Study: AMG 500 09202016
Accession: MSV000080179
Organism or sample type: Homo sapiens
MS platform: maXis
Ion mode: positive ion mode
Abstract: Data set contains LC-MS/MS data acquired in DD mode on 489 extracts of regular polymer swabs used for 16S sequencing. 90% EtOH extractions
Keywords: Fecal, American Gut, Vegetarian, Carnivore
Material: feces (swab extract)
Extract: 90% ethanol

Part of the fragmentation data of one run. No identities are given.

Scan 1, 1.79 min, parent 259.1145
259.117 : 100; 257.241 : 18; 167.083 : 14; 191.018 : 13; 235.141 : 13; 214.035 : 12; 85.066 : 12; 98.057 : 11; 203.002 : 11; 248.956 : 11; 194.075 : 11; 119.096 : 11; 116.969 : 9; 97.063 : 8

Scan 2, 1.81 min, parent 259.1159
259.115 : 100; 126.089 : 13; 95.086 : 13; 160.911 : 11; 130.954 : 10; 226.040 : 8; 173.043 : 6

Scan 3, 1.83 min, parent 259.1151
259.113 : 100; 233.147 : 12; 224.078 : 11; 257.247 : 10; 84.958 : 10; 234.984 : 10; 97.067 : 9; 129.049 : 9; 178.945 : 9; 223.101 : 9; 246.024 : 9; 156.101 : 8; 199.952 : 8; 178.170 : 8

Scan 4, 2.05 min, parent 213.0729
213.070 : 100; 195.121 : 37; 125.987 : 27; 167.916 : 22; 108.073 : 15; 195.980 : 14; 133.088 : 13; 180.018 : 12; 162.002 : 10; 84.960 : 5

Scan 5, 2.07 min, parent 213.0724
213.071 : 100; 133.083 : 34; 195.126 : 23; 130.999 : 11; 143.999 : 9; 134.087 : 7; 149.938 : 7; 174.966 : 3

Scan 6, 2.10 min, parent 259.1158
259.114 : 100; 200.166 : 7; 253.044 : 7; 202.994 : 5; 98.095 : 5; 155.992 : 4; 183.907 : 4; 231.998 : 4; 235.997 : 4; 248.959 : 3; 129.068 : 3; 223.045 : 2; 248.941 : 2

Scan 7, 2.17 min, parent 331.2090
331.209 : 100; 329.191 : 22; 329.087 : 20; 130.051 : 18; 227.198 : 16; 116.058 : 16; 249.224 : 14; 216.121 : 14; 257.060 : 13; 179.883 : 13; 188.109 : 13; 255.058 : 13; 263.050 : 13; 160.992 : 11

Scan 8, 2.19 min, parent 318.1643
318.165 : 100; 89.061 : 11; 193.068 : 9; 155.099 : 8; 114.057 : 7; 120.078 : 6; 185.080 : 6; 252.094 : 6; 94.071 : 6; 177.113 : 6; 229.051 : 6; 259.074 : 6; 293.047 : 6; 160.119 : 6

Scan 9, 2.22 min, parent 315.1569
315.157 : 100; 251.081 : 33; 207.050 : 16; 233.067 : 13; 181.037 : 12; 89.058 : 11; 313.155 : 8; 166.089 : 7; 144.076 : 7; 163.028 : 7; 291.904 : 7; 131.075 : 6; 189.045 : 6; 210.122 : 6

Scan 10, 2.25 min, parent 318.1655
318.165 : 100; 89.060 : 77; 80.055 : 41; 133.084 : 37; 177.109 : 24; 316.156 : 22; 102.067 : 18; 221.139 : 17; 225.099 : 16; 293.153 : 13; 272.134 : 12; 111.988 : 12; 115.035 : 12; 147.045 : 12

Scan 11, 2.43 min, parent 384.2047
384.203 : 100; 89.060 : 58; 133.085 : 43; 381.703 : 13; 124.081 : 13; 102.067 : 12; 177.111 : 11; 199.123 : 7; 80.053 : 6; 113.058 : 6; 166.087 : 6; 131.070 : 5; 239.146 : 5; 144.079 : 4

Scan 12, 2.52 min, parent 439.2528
89.060 : 100; 133.085 : 79; 177.112 : 71; 188.102 : 26; 144.078 : 25; 166.090 : 25; 437.236 : 19; 283.174 : 13; 124.081 : 11; 155.099 : 10; 142.091 : 9; 80.056 : 9; 102.069 : 8; 87.042 : 8

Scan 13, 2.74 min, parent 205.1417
87.044 : 100; 163.073 : 13; 159.114 : 4

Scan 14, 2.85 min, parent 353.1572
353.157 : 100; 293.137 : 22; 93.071 : 13; 233.115 : 12; 151.114 : 9; 211.131 : 9; 351.179 : 8; 95.050 : 8; 351.219 : 7; 111.116 : 6; 265.143 : 6; 271.211 : 6; 351.144 : 6; 117.068 : 5

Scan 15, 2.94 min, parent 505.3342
505.333 : 100; 503.320 : 31; 503.263 : 4; 87.046 : 4; 334.138 : 3; 114.053 : 3; 143.085 : 3; 273.163 : 3; 106.071 : 3; 121.102 : 3; 371.232 : 3; 137.094 : 2; 463.753 : 2; 451.917 : 2

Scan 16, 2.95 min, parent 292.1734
95.086 : 100; 215.126 : 34; 153.131 : 27; 155.109 : 24; 96.090 : 22; 213.148 : 18; 83.087 : 14; 173.126 : 13; 154.128 : 10; 288.876 : 10; 135.118 : 9; 233.113 : 7; 135.079 : 7; 185.098 : 7

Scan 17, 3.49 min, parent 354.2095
331.193 : 100; 91.054 : 25; 313.181 : 23; 332.191 : 13; 314.191 : 7; 354.213 : 5; 295.170 : 5

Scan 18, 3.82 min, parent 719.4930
357.278 : 100; 358.281 : 19; 355.264 : 16; 373.273 : 14; 339.270 : 8; 215.180 : 6; 337.255 : 6; 375.289 : 5; 175.148 : 5; 147.117 : 5

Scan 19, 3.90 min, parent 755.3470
755.346 : 100; 753.495 : 99; 753.367 : 32; 253.195 : 21; 183.113 : 9; 515.260 : 8; 455.237 : 8; 573.302 : 8; 635.298 : 6; 633.328 : 6; 575.284 : 6; 155.087 : 6; 169.101 : 5; 131.088 : 5

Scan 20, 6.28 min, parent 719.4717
719.469 : 100; 717.477 : 62

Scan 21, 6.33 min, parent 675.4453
675.446 : 100; 673.450 : 60; 117.091 : 3; 311.299 : 2

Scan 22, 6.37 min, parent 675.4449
673.451 : 100; 675.445 : 97; 291.214 : 5

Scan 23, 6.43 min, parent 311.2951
311.296 : 100; 123.116 : 5; 309.251 : 4; 83.084 : 3; 251.139 : 3; 122.097 : 3; 136.121 : 3; 155.804 : 3; 184.176 : 3; 227.052 : 2

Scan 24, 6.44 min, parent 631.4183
631.419 : 100; 629.424 : 40; 568.421 : 3; 311.296 : 2; 571.425 : 2; 284.151 : 2; 81.069 : 2; 363.156 : 2

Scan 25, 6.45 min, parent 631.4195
631.417 : 100; 629.424 : 69; 568.422 : 9; 95.086 : 5; 182.082 : 4; 345.146 : 4; 628.451 : 4; 388.324 : 4; 287.149 : 3; 91.052 : 3; 175.137 : 3; 260.109 : 3; 121.100 : 3; 216.179 : 3

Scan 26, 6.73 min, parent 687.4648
687.466 : 100; 312.297 : 3; 311.293 : 2; 313.300 : 1; 684.515 : 1; 685.479 : 1; 135.114 : 1; 96.092 : 1; 683.515 : 1; 684.557 : 1; 299.264 : 1; 187.152 : 1; 121.103 : 1

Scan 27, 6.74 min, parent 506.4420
311.295 : 100; 283.264 : 20; 312.302 : 17; 506.440 : 14; 130.071 : 11; 418.168 : 9; 117.091 : 8; 389.355 : 8; 135.115 : 7; 285.269 : 7; 179.177 : 7; 284.264 : 7; 305.997 : 6; 312.198 : 6

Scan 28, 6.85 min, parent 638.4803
311.294 : 100; 87.045 : 16; 312.296 : 15; 638.484 : 13; 577.452 : 12; 465.335 : 6; 89.060 : 4

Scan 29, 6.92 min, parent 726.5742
339.325 : 100; 340.328 : 32; 726.573 : 18; 723.501 : 14; 709.548 : 12; 89.059 : 7; 710.548 : 6; 663.494 : 5

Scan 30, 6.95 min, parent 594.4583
311.294 : 100; 312.299 : 21; 594.459 : 10

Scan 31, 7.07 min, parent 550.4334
311.294 : 100; 312.298 : 15

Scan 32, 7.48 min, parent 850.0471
808.000 : 100; 808.996 : 14; 245.937 : 12; 675.981 : 11; 847.554 : 10; 243.943 : 7; 246.921 : 7; 850.038 : 6; 563.967 : 5; 212.916 : 4; 175.989 : 4; 543.959 : 4

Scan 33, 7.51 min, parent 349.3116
349.313 : 100; 137.063 : 12; 330.294 : 9; 121.061 : 9; 85.101 : 7; 146.097 : 7; 149.130 : 6; 173.097 : 6; 193.097 : 5; 295.233 : 5; 111.042 : 4; 280.260 : 4; 112.077 : 4

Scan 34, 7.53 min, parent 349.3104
349.311 : 100; 85.102 : 15; 111.046 : 10; 173.099 : 7; 239.148 : 6; 332.109 : 6; 235.134 : 6; 141.163 : 6; 217.123 : 5; 86.098 : 5

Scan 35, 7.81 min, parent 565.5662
282.280 : 100; 310.311 : 95; 565.569 : 65; 327.336 : 35; 281.293 : 26; 283.276 : 23; 299.306 : 22; 311.315 : 21; 309.325 : 19; 328.339 : 11; 300.309 : 7; 284.288 : 5; 81.069 : 5; 339.327 : 4

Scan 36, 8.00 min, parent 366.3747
366.374 : 100; 310.313 : 60; 249.263 : 18; 81.072 : 15; 87.039 : 11; 199.963 : 11; 119.088 : 10; 88.074 : 10; 140.111 : 10; 171.056 : 10; 99.043 : 9; 312.307 : 8

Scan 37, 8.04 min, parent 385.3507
385.350 : 100; 383.334 : 59; 83.087 : 19; 338.349 : 12; 119.082 : 9; 87.029 : 8; 365.321 : 8; 247.212 : 8; 161.062 : 7; 171.120 : 7; 107.088 : 7; 268.128 : 7; 229.189 : 7; 383.289 : 7

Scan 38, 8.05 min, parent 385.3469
385.351 : 100; 383.337 : 29; 133.067 : 13; 97.100 : 11; 338.346 : 11; 111.081 : 10; 163.156 : 10; 83.090 : 10; 81.067 : 9; 142.075 : 8; 185.130 : 7; 383.268 : 7; 383.394 : 7; 228.070 : 6

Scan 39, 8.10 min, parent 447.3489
149.024 : 100; 85.102 : 56; 98.983 : 16; 141.161 : 15; 445.348 : 12; 177.072 : 8; 137.062 : 7; 137.134 : 7; 167.031 : 6; 99.117 : 6; 189.127 : 6; 150.030 : 5; 143.088 : 5; 139.077 : 5

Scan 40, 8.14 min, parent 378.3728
378.373 : 100; 86.098 : 19; 227.198 : 11; 112.075 : 9; 196.166 : 9; 312.279 : 8; 332.208 : 8; 129.072 : 7; 154.120 : 7; 237.165 : 7; 192.090 : 6; 375.442 : 6; 143.084 : 6; 252.233 : 5

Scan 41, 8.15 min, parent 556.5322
538.523 : 100; 556.533 : 72; 270.278 : 36; 520.508 : 27; 539.525 : 27; 536.504 : 25; 252.269 : 24; 284.296 : 19; 554.515 : 12; 124.082 : 12; 97.101 : 10; 283.283 : 10; 268.263 : 9; 288.291 : 9

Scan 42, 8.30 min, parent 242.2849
242.282 : 100; 95.089 : 19

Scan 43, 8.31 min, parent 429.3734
429.375 : 100; 165.090 : 75; 427.395 : 48; 427.352 : 20; 367.361 : 17; 167.071 : 17; 166.099 : 16; 199.149 : 15; 151.077 : 14; 203.105 : 13; 427.299 : 13; 177.095 : 12; 143.089 : 12; 165.055 : 11

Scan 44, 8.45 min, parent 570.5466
552.536 : 100; 570.548 : 61; 284.295 : 43; 553.542 : 29; 510.491 : 26; 266.284 : 20; 534.522 : 13; 267.286 : 10; 254.285 : 9; 286.272 : 9; 81.069 : 9; 268.262 : 8; 97.103 : 8; 285.298 : 7

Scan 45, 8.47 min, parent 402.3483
402.349 : 100; 137.060 : 30; 177.091 : 20; 138.066 : 9; 400.370 : 7; 163.073 : 6; 150.069 : 4; 191.106 : 4; 136.051 : 4; 151.077 : 2; 121.069 : 2; 139.072 : 1; 162.069 : 1; 90.053 : 1

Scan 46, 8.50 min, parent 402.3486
402.349 : 100; 137.059 : 29; 177.092 : 13; 138.067 : 8; 136.052 : 7; 163.075 : 4; 400.374 : 3; 150.067 : 3; 121.064 : 2; 191.105 : 2; 178.093 : 1; 149.059 : 1; 123.043 : 1

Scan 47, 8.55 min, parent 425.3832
425.381 : 100; 423.366 : 96; 109.103 : 12; 81.070 : 8; 165.092 : 7; 141.124 : 7; 240.196 : 6; 137.100 : 6; 205.204 : 5; 155.103 : 5; 287.247 : 5; 107.084 : 5; 77.010 : 4; 142.073 : 4

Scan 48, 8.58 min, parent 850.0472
808.001 : 100; 245.938 : 14; 808.999 : 13; 675.978 : 12; 850.046 : 10; 563.966 : 6; 693.987 : 5; 185.948 : 4; 311.292 : 4; 413.378 : 4

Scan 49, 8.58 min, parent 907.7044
255.232 : 100; 283.263 : 98; 284.266 : 20; 256.235 : 17; 227.200 : 10; 311.294 : 8

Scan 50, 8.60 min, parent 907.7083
255.232 : 100; 283.263 : 94; 284.267 : 14; 256.235 : 13; 227.201 : 10; 311.294 : 8

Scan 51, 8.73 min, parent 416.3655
151.075 : 100; 416.363 : 74; 191.106 : 15; 150.068 : 15; 152.081 : 9; 205.121 : 7; 414.384 : 7; 123.079 : 5; 177.092 : 5; 107.049 : 4

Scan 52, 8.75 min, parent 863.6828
255.231 : 100; 283.263 : 93; 227.201 : 32; 311.295 : 31; 284.267 : 20; 256.236 : 12; 312.297 : 5; 228.203 : 5

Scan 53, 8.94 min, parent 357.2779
357.275 : 100; 261.185 : 14; 109.102 : 14; 119.088 : 14; 133.100 : 13; 355.253 : 13; 81.069 : 13; 105.069 : 12; 120.088 : 12; 147.115 : 11; 163.145 : 10; 135.119 : 9; 243.207 : 8; 338.347 : 8

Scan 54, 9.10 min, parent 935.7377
283.263 : 100; 284.267 : 21; 311.294 : 17; 255.232 : 17

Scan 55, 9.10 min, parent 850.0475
808.000 : 100; 809.003 : 26; 283.261 : 15; 655.983 : 12; 245.937 : 9; 269.246 : 8; 850.057 : 7; 675.983 : 6; 246.920 : 6; 309.278 : 5; 451.954 : 5; 248.918 : 5; 255.232 : 5; 297.935 : 4

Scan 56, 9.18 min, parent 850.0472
808.003 : 100; 283.261 : 28; 311.292 : 17; 850.048 : 12; 675.988 : 12; 809.003 : 8; 413.377 : 7; 245.931 : 6; 108.088 : 5; 284.263 : 5; 89.060 : 5; 133.085 : 5; 246.925 : 4

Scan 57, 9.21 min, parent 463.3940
98.984 : 100; 116.996 : 12; 463.393 : 7; 461.397 : 5; 133.084 : 4

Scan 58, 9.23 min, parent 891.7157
283.264 : 100; 284.267 : 19; 255.232 : 18; 311.295 : 17

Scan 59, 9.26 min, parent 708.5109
663.456 : 100; 495.265 : 65; 664.455 : 45; 439.204 : 40; 327.077 : 38; 383.143 : 35; 551.331 : 28; 708.515 : 26; 496.269 : 23; 251.045 : 22; 607.393 : 21; 665.452 : 13; 497.266 : 12; 440.212 : 11

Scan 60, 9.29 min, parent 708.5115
663.453 : 100; 495.265 : 91; 664.457 : 44; 439.203 : 25; 607.399 : 21; 579.988 : 19; 608.385 : 19; 665.470 : 17; 551.317 : 16; 440.201 : 15; 705.504 : 14; 496.261 : 13; 255.229 : 13; 551.345 : 12
